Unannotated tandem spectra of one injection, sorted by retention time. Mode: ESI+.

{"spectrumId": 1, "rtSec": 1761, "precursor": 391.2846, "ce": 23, "peaks": [[62.0249, 904], [81.9596, 717], [82.9223, 837], [130.9527, 729], [232.0244, 1000], [243.0246, 786], [325.1601, 771]]}

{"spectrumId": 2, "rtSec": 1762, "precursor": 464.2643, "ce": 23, "peaks": [[50.9614, 803], [56.1082, 1000], [58.0465, 829], [65.1296, 821], [71.1479, 788], [127.4148, 784], [194.7645, 900], [201.6533, 815], [207.5705, 910], [210.0002, 990], [444.6068, 930]]}

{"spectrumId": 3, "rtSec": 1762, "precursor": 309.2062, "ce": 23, "peaks": [[65.9423, 883], [83.0660, 979], [184.0919, 976], [245.1213, 1000]]}

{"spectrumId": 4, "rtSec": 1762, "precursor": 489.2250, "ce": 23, "peaks": [[55.7084, 60], [60.1278, 59], [61.6685, 61], [66.1788, 61], [86.5102, 70], [98.8127, 75], [142.6439, 61], [172.3849, 55], [181.0823, 63], [205.6638, 72], [225.2712, 61], [264.4804, 67], [489.2245, 1000]]}

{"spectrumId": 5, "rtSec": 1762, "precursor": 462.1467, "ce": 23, "peaks": [[52.0692, 768], [66.9206, 845], [119.1198, 833], [158.1726, 812], [167.8047, 1000], [209.7819, 871]]}

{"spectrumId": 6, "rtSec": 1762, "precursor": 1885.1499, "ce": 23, "peaks": [[249.3831, 1000], [290.4024, 915], [403.1997, 834], [579.3317, 934], [631.0834, 919], [1008.6320, 893], [1080.6860, 933], [1630.9451, 857], [1778.1731, 900]]}

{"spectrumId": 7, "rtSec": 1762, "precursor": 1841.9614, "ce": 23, "peaks": [[168.4031, 885], [185.9756, 872], [245.8631, 895], [252.0881, 997], [266.9419, 717], [1089.6160, 1000]]}

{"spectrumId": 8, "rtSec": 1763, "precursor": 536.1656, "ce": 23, "peaks": [[104.9028, 179], [127.0561, 178], [179.0699, 170], [281.0507, 276], [299.0611, 1000], [402.7675, 213], [415.0360, 283], [503.1052, 243]]}

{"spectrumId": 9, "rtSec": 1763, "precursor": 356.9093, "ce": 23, "peaks": [[155.0125, 1000], [164.0147, 887], [194.8432, 980], [344.0596, 948]]}

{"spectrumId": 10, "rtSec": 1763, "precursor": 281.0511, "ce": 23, "peaks": [[51.0233, 542], [71.0616, 614], [193.9299, 563], [222.8888, 628], [254.1272, 597], [281.0523, 1000]]}

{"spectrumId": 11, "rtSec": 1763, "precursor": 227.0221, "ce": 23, "peaks": [[58.4686, 937], [106.2050, 918], [109.7006, 799], [118.3167, 859], [140.8165, 934], [145.0967, 1000]]}

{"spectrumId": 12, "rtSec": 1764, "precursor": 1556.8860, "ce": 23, "peaks": [[152.0131, 896], [169.5205, 800], [223.9514, 740], [224.0385, 824], [236.2876, 682], [248.4875, 803], [281.6796, 886], [317.8402, 854], [496.6400, 785], [708.3173, 1000], [1386.4222, 825]]}

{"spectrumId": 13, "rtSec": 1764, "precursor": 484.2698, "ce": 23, "peaks": [[138.0948, 792], [273.2559, 833], [278.8767, 855], [374.2421, 962], [434.4189, 965], [452.1564, 877], [484.2753, 1000]]}

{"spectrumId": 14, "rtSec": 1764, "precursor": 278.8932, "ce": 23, "peaks": [[59.0490, 1000], [76.9910, 856], [97.9308, 940]]}

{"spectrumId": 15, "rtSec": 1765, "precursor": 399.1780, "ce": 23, "peaks": [[126.9439, 22], [151.1888, 26], [264.9628, 22], [349.1422, 25], [399.1777, 1000]]}

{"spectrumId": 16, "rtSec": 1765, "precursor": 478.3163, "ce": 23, "peaks": [[78.0413, 917], [125.9341, 870], [129.0511, 836], [224.8650, 873], [460.8458, 1000]]}

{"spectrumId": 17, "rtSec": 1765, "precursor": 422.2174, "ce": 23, "peaks": [[55.4224, 844], [62.1322, 946], [94.7207, 860], [116.9212, 1000], [411.0035, 865]]}

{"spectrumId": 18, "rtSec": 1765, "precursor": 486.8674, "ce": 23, "peaks": [[134.0817, 903], [184.8152, 895], [227.9428, 1000], [249.1252, 948], [276.1960, 931]]}

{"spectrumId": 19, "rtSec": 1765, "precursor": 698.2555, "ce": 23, "peaks": [[104.8716, 562], [105.8950, 646], [119.8347, 580], [198.0042, 597], [215.1666, 535], [225.0423, 608], [239.0948, 920], [295.1033, 1000], [369.1222, 913], [591.4372, 597], [594.2638, 711]]}

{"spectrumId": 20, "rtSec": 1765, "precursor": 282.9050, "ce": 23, "peaks": [[98.8549, 742], [179.1531, 861], [187.2078, 1000], [205.1131, 829]]}

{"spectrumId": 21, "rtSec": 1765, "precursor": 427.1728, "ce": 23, "peaks": [[55.7377, 185], [58.2399, 206], [64.9590, 177], [99.4906, 175], [225.0277, 195], [427.1716, 1000]]}

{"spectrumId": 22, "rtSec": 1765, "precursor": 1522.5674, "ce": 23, "peaks": [[155.4843, 1000], [169.8627, 831], [488.0743, 781], [934.8096, 976]]}

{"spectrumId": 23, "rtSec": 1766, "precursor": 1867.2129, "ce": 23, "peaks": [[167.8055, 766], [208.2995, 703], [213.6172, 588], [274.2849, 717], [274.8644, 664], [314.7645, 765], [359.7289, 724], [470.6242, 746], [473.8792, 890], [580.2823, 838], [735.8148, 793], [918.5784, 1000], [1334.5649, 816]]}

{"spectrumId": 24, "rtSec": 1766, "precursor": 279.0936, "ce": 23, "peaks": [[52.9091, 176], [59.0252, 179], [77.0531, 174], [96.1136, 210], [279.0935, 1000]]}

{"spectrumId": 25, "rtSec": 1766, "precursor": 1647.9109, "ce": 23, "peaks": [[252.8594, 744], [280.7741, 830], [373.4175, 900], [437.3368, 767], [458.0826, 912], [552.6404, 868], [553.8419, 779], [1043.4648, 833], [1119.8429, 1000], [1324.4293, 867]]}

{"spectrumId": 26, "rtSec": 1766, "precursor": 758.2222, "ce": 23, "peaks": [[149.0451, 125], [167.0558, 100], [195.9673, 52], [221.0851, 154], [225.0437, 78], [226.7928, 42], [239.0952, 200], [281.0510, 352], [295.1045, 86], [299.0619, 1000], [341.0191, 195], [355.0700, 518], [359.0288, 361], [415.0369, 482], [417.8359, 48], [429.0891, 581], [453.7400, 52], [503.1075, 515], [554.3433, 47], [565.1074, 47], [618.0377, 47], [758.2266, 48]]}

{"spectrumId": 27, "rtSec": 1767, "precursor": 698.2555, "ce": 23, "peaks": [[218.9510, 938], [241.1971, 740], [398.9745, 1000], [622.5146, 796]]}

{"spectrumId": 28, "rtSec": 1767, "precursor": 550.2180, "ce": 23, "peaks": [[97.0883, 828], [109.0250, 883], [170.1511, 814], [297.8830, 1000], [331.7463, 777]]}

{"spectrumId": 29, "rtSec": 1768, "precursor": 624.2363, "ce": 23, "peaks": [[113.1432, 803], [132.1129, 854], [295.1021, 923], [323.6607, 981], [369.1226, 1000], [603.3337, 824]]}

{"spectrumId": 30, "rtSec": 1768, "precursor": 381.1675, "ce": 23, "peaks": [[70.0204, 76], [79.0213, 60], [132.1774, 62], [160.0173, 60], [307.2444, 64], [381.1670, 1000]]}

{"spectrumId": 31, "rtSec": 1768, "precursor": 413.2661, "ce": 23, "peaks": [[52.8773, 144], [60.3895, 166], [63.5455, 160], [69.4672, 155], [76.1970, 153], [83.5088, 157], [93.1840, 157], [105.0926, 158], [123.7342, 157], [146.3653, 153], [180.4256, 144], [186.6680, 141], [197.6947, 139], [199.4044, 151], [212.7886, 153], [325.5054, 162], [413.2672, 1000]]}

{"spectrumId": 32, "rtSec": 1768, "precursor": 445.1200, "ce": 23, "peaks": [[54.9907, 375], [58.9864, 407], [228.0303, 371], [359.0288, 1000]]}

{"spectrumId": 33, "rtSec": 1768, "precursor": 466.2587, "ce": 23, "peaks": [[57.6729, 907], [62.2745, 851], [65.2520, 780], [75.5287, 731], [88.1367, 904], [89.7059, 963], [96.0150, 786], [99.5506, 758], [102.5901, 879], [113.3420, 872], [148.7331, 913], [153.7118, 778], [231.7152, 900], [271.5887, 995], [408.4574, 1000]]}

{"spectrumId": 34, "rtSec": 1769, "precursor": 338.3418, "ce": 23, "peaks": [[56.9581, 293], [112.1441, 359], [113.8778, 316], [176.1249, 346], [220.2591, 315], [338.3417, 1000]]}

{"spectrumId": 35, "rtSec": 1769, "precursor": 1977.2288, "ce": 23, "peaks": [[172.5413, 727], [173.7258, 826], [212.3296, 793], [445.7697, 837], [1069.7607, 1000]]}

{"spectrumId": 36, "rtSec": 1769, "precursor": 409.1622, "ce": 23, "peaks": [[107.0239, 287], [122.8331, 289], [257.0529, 281], [409.1632, 1000]]}

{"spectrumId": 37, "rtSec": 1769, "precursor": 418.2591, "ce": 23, "peaks": [[109.8940, 781], [202.0658, 988], [350.9917, 956], [408.4160, 736], [414.7715, 1000]]}

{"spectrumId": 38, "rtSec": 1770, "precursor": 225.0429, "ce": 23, "peaks": [[61.0168, 287], [69.8925, 247], [91.0546, 279], [225.0430, 1000]]}

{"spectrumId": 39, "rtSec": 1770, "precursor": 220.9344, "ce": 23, "peaks": [[69.9938, 229], [90.9768, 1000], [119.8949, 208], [120.9123, 197], [182.1739, 216], [194.0738, 209], [202.0889, 392], [214.1186, 198], [215.0919, 230]]}

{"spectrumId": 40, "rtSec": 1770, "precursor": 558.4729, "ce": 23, "peaks": [[172.8356, 778], [177.0321, 830], [236.9590, 844], [245.8725, 783], [248.2262, 753], [268.1329, 812], [496.0109, 1000]]}

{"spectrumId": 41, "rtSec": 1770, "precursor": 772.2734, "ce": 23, "peaks": [[80.9477, 978], [105.9820, 774], [163.9641, 883], [203.1243, 885], [362.1989, 986], [476.2896, 1000]]}

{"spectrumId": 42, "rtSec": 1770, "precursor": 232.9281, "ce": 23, "peaks": [[52.0018, 831], [68.9446, 993], [78.9079, 778], [124.1384, 815], [137.0134, 1000], [160.8453, 852], [232.9287, 862]]}

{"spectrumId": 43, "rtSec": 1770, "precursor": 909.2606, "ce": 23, "peaks": [[107.1073, 1000], [240.2131, 840], [274.0350, 911], [298.0567, 729], [422.9902, 745], [490.8882, 958], [707.7401, 804], [842.5488, 865]]}

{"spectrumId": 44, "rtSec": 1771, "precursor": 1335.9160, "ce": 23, "peaks": [[182.0777, 918], [407.4160, 861], [416.8829, 996], [513.8444, 880], [765.7814, 1000], [962.9147, 916], [1094.9144, 953]]}

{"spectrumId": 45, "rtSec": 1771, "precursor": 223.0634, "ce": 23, "peaks": [[117.0670, 154], [127.8494, 205], [223.0636, 1000]]}

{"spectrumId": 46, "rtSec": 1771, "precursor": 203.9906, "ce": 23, "peaks": [[119.1245, 152], [121.8725, 155], [203.9902, 1000]]}

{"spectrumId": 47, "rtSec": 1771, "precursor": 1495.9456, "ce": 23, "peaks": [[608.9940, 829], [674.4232, 857], [976.0399, 819], [1080.7435, 930], [1160.5935, 798], [1349.9309, 1000]]}

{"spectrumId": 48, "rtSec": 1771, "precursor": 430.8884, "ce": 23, "peaks": [[75.9597, 473], [91.0574, 437], [141.0983, 486], [165.1029, 427], [277.3316, 457], [349.9828, 439], [361.0258, 1000], [376.8739, 533]]}

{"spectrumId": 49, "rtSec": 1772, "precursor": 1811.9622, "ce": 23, "peaks": [[170.9708, 665], [180.6846, 776], [203.3353, 598], [208.3630, 620], [256.2630, 579], [316.8999, 589], [412.4676, 632], [489.7885, 616], [657.6437, 897], [811.9924, 589], [980.7897, 658], [1367.3793, 685], [1751.4474, 1000]]}

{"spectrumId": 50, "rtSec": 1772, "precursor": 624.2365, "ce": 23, "peaks": [[135.9384, 897], [276.0192, 807], [299.7661, 755], [411.8720, 1000], [497.5429, 826]]}

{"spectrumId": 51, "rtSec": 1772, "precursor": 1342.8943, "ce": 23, "peaks": [[149.0751, 906], [177.0467, 919], [246.1172, 812], [262.7758, 812], [802.5590, 936], [1196.6987, 1000]]}

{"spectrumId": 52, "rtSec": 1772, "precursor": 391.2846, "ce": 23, "peaks": [[70.8817, 883], [135.9535, 799], [261.9517, 835], [293.9813, 1000], [321.0086, 952]]}

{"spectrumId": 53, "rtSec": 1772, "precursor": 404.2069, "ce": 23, "peaks": [[159.0586, 1000], [180.0060, 872], [228.8329, 929], [324.2759, 993]]}

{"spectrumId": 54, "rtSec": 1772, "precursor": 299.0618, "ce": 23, "peaks": [[125.0360, 469], [158.0714, 449], [238.0618, 462], [299.0624, 1000]]}

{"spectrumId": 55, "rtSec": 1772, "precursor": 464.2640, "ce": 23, "peaks": [[50.3251, 778], [90.2751, 1000], [96.9133, 951], [153.5624, 910], [167.8837, 847], [203.4218, 896]]}

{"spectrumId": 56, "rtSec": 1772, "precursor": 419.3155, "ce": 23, "peaks": [[50.9031, 438], [51.9634, 579], [202.0655, 1000], [322.3485, 525]]}

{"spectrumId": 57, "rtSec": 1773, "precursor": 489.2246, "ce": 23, "peaks": [[56.5765, 65], [58.6796, 69], [76.4865, 66], [79.4978, 67], [91.8078, 74], [266.3929, 53], [400.9848, 69], [489.2248, 1000]]}

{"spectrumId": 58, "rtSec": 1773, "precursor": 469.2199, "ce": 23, "peaks": [[73.0833, 279], [95.9028, 339], [148.1960, 310], [184.8743, 300], [414.0635, 387], [469.2211, 1000]]}

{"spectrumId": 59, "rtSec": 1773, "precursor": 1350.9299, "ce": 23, "peaks": [[152.8530, 791], [264.8960, 807], [283.7435, 849], [337.1914, 800], [365.0801, 1000], [423.5135, 921], [426.2881, 958], [722.5493, 818], [923.0312, 840]]}

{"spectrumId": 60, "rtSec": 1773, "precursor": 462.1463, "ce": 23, "peaks": [[77.0242, 893], [83.9152, 898], [214.1751, 906], [285.1097, 1000]]}

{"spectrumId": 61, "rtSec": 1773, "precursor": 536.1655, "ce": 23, "peaks": [[88.9786, 355], [271.1763, 306], [281.0522, 411], [299.0614, 1000], [415.0364, 796]]}

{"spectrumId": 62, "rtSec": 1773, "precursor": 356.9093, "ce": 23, "peaks": [[72.0911, 907], [116.0235, 801], [260.2365, 1000], [297.2130, 793], [312.1093, 790]]}

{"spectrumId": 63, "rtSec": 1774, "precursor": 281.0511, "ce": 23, "peaks": [[77.9762, 408], [143.1265, 375], [224.7724, 321], [237.2005, 432], [261.9146, 455], [281.0517, 1000]]}

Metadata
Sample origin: Homo sapiens
Instrument: Thermo Orbitrap Exploris 240
Strain: HFF-hTERT fibroblasts
Time: 48 hours post infection
Material: cultured fibroblast cells
Treatment: HCMV infection (TB40/E-GFP)
Sample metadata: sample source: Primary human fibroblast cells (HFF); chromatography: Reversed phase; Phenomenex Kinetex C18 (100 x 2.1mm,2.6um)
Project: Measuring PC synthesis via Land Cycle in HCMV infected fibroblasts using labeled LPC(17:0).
